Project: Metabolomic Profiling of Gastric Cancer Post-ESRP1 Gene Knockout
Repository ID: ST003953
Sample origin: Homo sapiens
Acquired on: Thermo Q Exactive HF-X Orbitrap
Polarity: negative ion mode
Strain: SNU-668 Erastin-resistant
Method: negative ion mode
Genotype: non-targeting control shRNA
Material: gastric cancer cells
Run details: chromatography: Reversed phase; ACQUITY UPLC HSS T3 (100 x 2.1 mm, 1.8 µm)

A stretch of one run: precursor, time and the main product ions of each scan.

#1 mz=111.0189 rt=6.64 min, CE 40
{"Mz": [111.0192, 68.9947], "y": [98, 100]}

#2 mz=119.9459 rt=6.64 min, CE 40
{"Mz": [119.9463, 61.9873], "y": [4, 100]}

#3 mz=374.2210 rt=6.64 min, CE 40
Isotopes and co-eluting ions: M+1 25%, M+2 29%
{"Mz": [374.2203, 162.8958], "y": [100, 17]}

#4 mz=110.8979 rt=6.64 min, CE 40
{"Mz": [110.8982, 76.1981, 68.9946, 59.2417], "y": [100, 29, 92, 27]}

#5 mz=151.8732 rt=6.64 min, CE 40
{"Mz": [151.8730, 118.8988, 94.9240, 92.9269], "y": [100, 10, 40, 24]}

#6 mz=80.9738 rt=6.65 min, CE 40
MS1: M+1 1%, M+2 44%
{"Mz": [80.9157], "y": [100]}

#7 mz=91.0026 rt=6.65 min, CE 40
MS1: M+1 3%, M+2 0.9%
{"Mz": [80.1489, 55.6554], "y": [100, 96]}

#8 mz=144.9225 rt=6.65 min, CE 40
{"Mz": [115.9187, 100.9319, 61.9872], "y": [1, 2, 100]}

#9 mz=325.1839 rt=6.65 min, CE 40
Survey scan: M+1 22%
{"Mz": [325.1840, 184.0165, 183.0110, 146.9623, 132.1646, 119.9460, 92.9268, 61.9871], "y": [100, 8, 38, 3, 3, 4, 6, 5]}

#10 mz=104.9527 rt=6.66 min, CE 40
{"Mz": [102.1220, 91.9341, 87.0813, 80.0553, 54.9182], "y": [84, 85, 87, 90, 100]}

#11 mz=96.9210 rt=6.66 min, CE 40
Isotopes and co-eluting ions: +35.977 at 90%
{"Mz": [96.9208, 80.0841, 78.9580], "y": [100, 9, 24]}

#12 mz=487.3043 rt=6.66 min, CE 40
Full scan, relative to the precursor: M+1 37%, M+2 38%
{"Mz": [487.3033, 303.0827, 283.1132, 213.8942, 213.8556, 119.9456, 61.9865], "y": [100, 17, 32, 11, 5, 5, 5]}

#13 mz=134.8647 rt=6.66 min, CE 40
{"Mz": [134.8654, 99.9246, 61.9873], "y": [100, 97, 23]}

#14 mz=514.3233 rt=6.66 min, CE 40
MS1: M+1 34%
{"Mz": [303.0963, 78.3204, 65.2421, 61.9872, 57.4284, 52.5763], "y": [3, 3, 2, 100, 3, 3]}

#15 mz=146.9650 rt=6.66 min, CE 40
{"Mz": [146.9657, 61.9872], "y": [2, 100]}

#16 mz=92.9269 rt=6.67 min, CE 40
{"Mz": [92.9270, 70.6229, 58.0091], "y": [100, 1, 1]}

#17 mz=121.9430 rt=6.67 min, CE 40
{"Mz": [121.9430, 109.7186, 63.9912, 61.9872], "y": [6, 1, 2, 100]}

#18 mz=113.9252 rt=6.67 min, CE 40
{"Mz": [113.9252, 99.9247, 99.9015, 97.9303], "y": [34, 100, 2, 10]}

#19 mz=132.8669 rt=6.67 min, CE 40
{"Mz": [132.8667, 117.9199, 116.9200, 115.9196, 101.9329, 100.9326, 99.9247, 97.9302, 54.0762], "y": [47, 2, 15, 100, 3, 18, 18, 2, 1]}

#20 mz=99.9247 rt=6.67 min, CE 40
{"Mz": [99.9246, 83.9309], "y": [100, 1]}

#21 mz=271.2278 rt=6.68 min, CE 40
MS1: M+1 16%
{"Mz": [271.2282, 226.2271, 225.2220, 162.1917, 154.8797, 152.8837, 96.9210, 94.9238, 92.9274], "y": [100, 7, 48, 3, 4, 7, 8, 32, 16]}

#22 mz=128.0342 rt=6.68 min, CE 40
{"Mz": [128.0342, 61.9872], "y": [53, 100]}

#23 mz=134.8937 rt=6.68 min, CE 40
{"Mz": [134.8936, 99.9245, 61.9873], "y": [100, 4, 1]}

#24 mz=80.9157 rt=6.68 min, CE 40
{"Mz": [80.9157], "y": [100]}

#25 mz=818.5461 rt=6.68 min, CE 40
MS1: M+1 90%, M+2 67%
{"Mz": [770.5626, 769.5646, 768.5527, 734.1053, 601.9382, 590.9877, 373.7396, 301.7429, 282.2506, 281.2479, 281.1890, 280.2371, 279.2322, 279.1615, 168.0436, 78.9579, 61.9872], "y": [3, 15, 42, 2, 2, 2, 2, 2, 5, 44, 1, 8, 74, 3, 3, 8, 100]}

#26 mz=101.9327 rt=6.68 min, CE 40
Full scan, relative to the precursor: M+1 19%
{"Mz": [101.9338, 74.9603, 68.7812, 66.1288, 51.2353], "y": [100, 9, 7, 8, 6]}

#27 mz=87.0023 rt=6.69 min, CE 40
{"Mz": [87.0023, 67.5916], "y": [100, 2]}

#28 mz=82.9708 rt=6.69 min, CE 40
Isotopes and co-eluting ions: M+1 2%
{"Mz": [70.0414, 67.0921, 50.9529], "y": [84, 84, 100]}

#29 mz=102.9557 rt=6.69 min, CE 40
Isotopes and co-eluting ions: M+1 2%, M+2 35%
{"Mz": [74.9612], "y": [100]}

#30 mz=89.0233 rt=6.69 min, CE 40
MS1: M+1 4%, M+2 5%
{"Mz": [89.0233, 80.1293, 74.6556], "y": [100, 2, 2]}

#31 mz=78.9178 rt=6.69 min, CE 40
{"Mz": [78.9378, 78.9178], "y": [1, 100]}

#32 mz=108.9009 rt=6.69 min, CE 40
{"Mz": [108.9008, 102.3985, 87.3567, 63.8926], "y": [100, 23, 23, 23]}

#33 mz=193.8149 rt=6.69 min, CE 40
{"Mz": [193.8152, 160.8922, 160.8413, 158.8458], "y": [4, 1, 100, 10]}

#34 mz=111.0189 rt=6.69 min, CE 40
{"Mz": [111.0187, 68.9947, 54.2502], "y": [100, 62, 18]}

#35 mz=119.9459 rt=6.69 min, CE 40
{"Mz": [119.9459, 61.9873], "y": [3, 100]}

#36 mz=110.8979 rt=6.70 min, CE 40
{"Mz": [110.8982, 80.2156, 68.9947], "y": [64, 19, 100]}

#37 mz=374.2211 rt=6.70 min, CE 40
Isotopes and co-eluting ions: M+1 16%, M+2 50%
{"Mz": [374.2224, 303.0880, 218.4553, 179.4115, 61.9871], "y": [64, 100, 14, 18, 20]}

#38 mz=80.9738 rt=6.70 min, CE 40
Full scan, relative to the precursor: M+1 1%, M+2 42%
{"Mz": [80.9157], "y": [100]}

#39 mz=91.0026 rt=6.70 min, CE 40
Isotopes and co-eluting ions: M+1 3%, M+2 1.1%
{"Mz": [64.1395], "y": [100]}

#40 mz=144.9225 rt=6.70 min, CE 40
{"Mz": [115.9198, 100.9325, 61.9872], "y": [2, 2, 100]}

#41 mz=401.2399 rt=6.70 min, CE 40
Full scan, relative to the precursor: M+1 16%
{"Mz": [303.0775, 125.1582, 99.9238, 92.9261, 61.9872], "y": [8, 5, 10, 12, 100]}

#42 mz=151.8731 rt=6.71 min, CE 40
{"Mz": [151.8732, 118.8993, 94.9238, 92.9265, 80.1027, 80.0729], "y": [100, 13, 46, 21, 3, 4]}

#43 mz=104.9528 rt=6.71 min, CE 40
{"Mz": [102.5162, 90.3056, 79.5318, 73.2164, 59.1064], "y": [88, 96, 92, 95, 100]}

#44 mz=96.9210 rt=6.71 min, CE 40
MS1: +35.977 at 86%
{"Mz": [96.9211, 80.0505, 78.9577], "y": [100, 8, 40]}

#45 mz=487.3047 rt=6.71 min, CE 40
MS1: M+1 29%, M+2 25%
{"Mz": [487.3022, 354.2318, 303.0760, 284.2560, 283.1107, 119.9457, 102.9722, 94.9236, 79.9770], "y": [100, 6, 33, 6, 19, 10, 5, 9, 5]}

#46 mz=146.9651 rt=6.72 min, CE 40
{"Mz": [146.9653, 61.9872], "y": [1, 100]}

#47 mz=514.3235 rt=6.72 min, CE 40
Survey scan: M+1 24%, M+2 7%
{"Mz": [303.0637, 146.9658, 103.3249, 75.5177, 71.7259, 61.9873], "y": [2, 2, 2, 2, 2, 100]}

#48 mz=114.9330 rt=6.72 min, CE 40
{"Mz": [114.9329, 100.9249, 99.9247, 97.9302], "y": [5, 6, 100, 1]}

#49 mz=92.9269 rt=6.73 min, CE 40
{"Mz": [92.9269, 54.8563], "y": [100, 1]}

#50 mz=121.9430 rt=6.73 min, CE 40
{"Mz": [121.9424, 77.8949, 63.9912, 61.9872], "y": [4, 1, 2, 100]}

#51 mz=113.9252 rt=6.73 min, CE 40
{"Mz": [113.9251, 99.9247, 97.9301], "y": [32, 100, 10]}
